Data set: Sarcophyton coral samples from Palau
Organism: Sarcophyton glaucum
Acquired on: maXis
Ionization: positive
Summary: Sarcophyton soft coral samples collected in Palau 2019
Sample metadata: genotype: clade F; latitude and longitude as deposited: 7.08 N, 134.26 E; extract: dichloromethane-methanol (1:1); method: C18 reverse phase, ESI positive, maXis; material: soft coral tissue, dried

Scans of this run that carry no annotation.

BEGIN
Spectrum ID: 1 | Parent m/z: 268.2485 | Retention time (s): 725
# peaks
123.084: 11;
128.115: 8;
186.199: 69;
226.234: 100;
227.239: 26;
268.247: 32
END

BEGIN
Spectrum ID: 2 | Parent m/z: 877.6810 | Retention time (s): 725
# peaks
207.977: 6;
224.185: 3;
226.928: 4;
383.358: 3;
594.278: 4;
595.275: 4;
787.585: 2;
811.467: 17;
812.467: 14;
818.595: 3;
874.597: 6;
874.703: 4;
874.782: 3;
875.630: 5;
875.692: 4;
877.679: 100
END

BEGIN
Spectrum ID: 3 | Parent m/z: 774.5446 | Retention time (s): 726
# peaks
97.032: 7;
104.075: 6;
120.936: 31;
135.088: 6;
163.984: 65;
184.051: 12;
226.932: 5;
307.288: 29;
308.286: 6;
445.266: 7;
463.219: 24;
611.530: 8;
612.540: 8;
633.525: 38;
634.527: 18;
731.500: 100;
732.506: 47;
733.511: 18;
771.627: 17;
772.571: 59;
772.640: 15;
774.545: 97
END

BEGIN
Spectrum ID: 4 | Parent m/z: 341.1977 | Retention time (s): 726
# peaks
185.864: 5;
277.131: 4;
296.314: 5;
339.134: 6;
339.182: 12;
341.197: 100
END

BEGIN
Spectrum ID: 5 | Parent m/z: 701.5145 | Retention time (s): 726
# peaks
83.049: 3;
97.067: 2;
158.940: 4;
161.109: 3;
163.127: 3;
203.160: 3;
226.934: 15;
255.196: 3;
291.180: 4;
293.122: 100;
294.126: 17;
317.159: 20;
318.164: 5;
359.291: 3;
362.920: 3;
383.361: 5;
409.368: 3;
645.505: 3;
646.515: 2;
698.609: 3;
699.534: 19;
701.514: 97
END

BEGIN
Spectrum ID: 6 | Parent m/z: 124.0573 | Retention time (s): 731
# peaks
83.025: 35;
84.023: 3;
106.036: 5;
107.029: 10;
108.037: 4;
116.943: 4;
122.070: 9;
124.058: 100
END

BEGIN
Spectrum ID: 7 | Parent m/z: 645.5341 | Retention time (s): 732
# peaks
95.051: 3;
109.070: 3;
121.071: 4;
126.002: 4;
256.248: 6;
262.237: 25;
263.240: 6;
264.253: 74;
265.255: 17;
280.249: 36;
281.253: 10;
500.480: 35;
501.483: 14;
502.495: 92;
503.499: 36;
504.502: 6;
518.490: 36;
519.494: 14;
520.505: 100;
521.509: 35;
522.513: 7;
627.520: 6
END

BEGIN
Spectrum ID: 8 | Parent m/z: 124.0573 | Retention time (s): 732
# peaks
83.025: 33;
84.021: 2;
95.026: 2;
96.047: 2;
97.042: 4;
106.035: 2;
107.029: 18;
108.033: 2;
121.059: 6;
122.062: 4;
124.057: 100
END

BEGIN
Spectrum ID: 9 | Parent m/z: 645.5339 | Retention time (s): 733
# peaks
95.052: 5;
97.068: 4;
121.072: 7;
126.001: 7;
226.932: 5;
262.237: 22;
263.241: 5;
264.253: 74;
265.255: 15;
280.249: 34;
281.253: 5;
500.480: 37;
501.480: 13;
502.495: 97;
503.497: 33;
504.500: 5;
518.490: 42;
519.492: 12;
520.505: 100;
521.508: 38;
522.515: 8;
627.520: 6
END

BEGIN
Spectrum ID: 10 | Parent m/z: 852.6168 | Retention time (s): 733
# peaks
85.066: 9;
99.086: 5;
113.104: 4;
158.939: 8;
184.051: 18;
200.930: 4;
226.933: 26;
242.925: 4;
310.917: 6;
311.916: 3;
362.917: 3;
378.906: 7;
379.906: 3;
428.308: 6;
430.907: 4;
512.335: 3;
514.888: 4;
665.586: 10;
666.596: 5;
667.603: 100;
668.606: 55;
669.608: 13
END

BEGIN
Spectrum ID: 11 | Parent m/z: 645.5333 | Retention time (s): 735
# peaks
95.052: 5;
121.071: 5;
135.088: 4;
256.246: 4;
262.238: 30;
263.241: 6;
264.253: 79;
265.256: 16;
280.248: 39;
281.253: 7;
282.263: 3;
500.479: 39;
501.482: 17;
502.494: 91;
503.498: 34;
504.501: 6;
518.490: 45;
519.493: 14;
520.505: 100;
521.509: 39;
522.510: 8;
627.520: 4
END

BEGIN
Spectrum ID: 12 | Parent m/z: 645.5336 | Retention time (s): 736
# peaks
95.051: 5;
121.070: 4;
126.003: 4;
135.088: 4;
256.247: 4;
262.237: 33;
263.241: 5;
264.252: 74;
265.255: 16;
280.249: 33;
281.252: 10;
500.479: 52;
501.485: 17;
502.494: 100;
503.498: 40;
504.498: 7;
518.489: 47;
519.493: 18;
520.505: 87;
521.509: 36;
522.513: 9;
627.521: 4
END

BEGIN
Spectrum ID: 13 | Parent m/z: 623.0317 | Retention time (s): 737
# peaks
289.926: 4;
331.942: 5;
351.951: 5;
393.963: 15;
413.970: 10;
415.966: 12;
455.983: 13;
457.978: 5;
475.987: 15;
477.986: 31;
540.003: 76;
541.004: 9;
558.014: 23;
623.032: 100
END

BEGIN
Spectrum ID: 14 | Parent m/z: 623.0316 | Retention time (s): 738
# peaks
289.930: 5;
331.943: 10;
351.950: 8;
353.945: 4;
393.963: 18;
413.970: 12;
415.966: 9;
455.982: 17;
457.980: 5;
475.989: 17;
477.984: 27;
540.003: 83;
541.007: 10;
558.015: 27;
623.031: 100
END

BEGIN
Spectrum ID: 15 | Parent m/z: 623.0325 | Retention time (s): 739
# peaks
125.962: 4;
269.922: 5;
287.935: 5;
289.929: 7;
290.914: 6;
291.923: 5;
331.942: 13;
351.949: 10;
393.962: 23;
395.959: 4;
413.969: 12;
415.966: 14;
416.948: 5;
455.982: 19;
457.976: 6;
475.988: 27;
477.985: 38;
478.981: 4;
540.004: 89;
541.006: 11;
558.015: 29;
623.032: 100
END

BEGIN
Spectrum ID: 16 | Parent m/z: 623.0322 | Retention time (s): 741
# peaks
289.930: 6;
331.941: 9;
351.951: 6;
393.962: 16;
413.971: 12;
415.965: 10;
455.981: 17;
457.979: 5;
475.989: 17;
477.985: 33;
540.004: 86;
541.006: 8;
558.015: 32;
559.015: 4;
623.032: 100
END

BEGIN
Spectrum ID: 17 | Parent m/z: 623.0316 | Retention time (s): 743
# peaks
289.929: 4;
291.927: 4;
331.942: 8;
351.949: 5;
393.962: 15;
413.970: 11;
415.966: 9;
455.983: 14;
457.981: 4;
475.988: 17;
477.984: 27;
478.982: 4;
540.003: 81;
541.007: 8;
558.014: 23;
623.032: 100
END
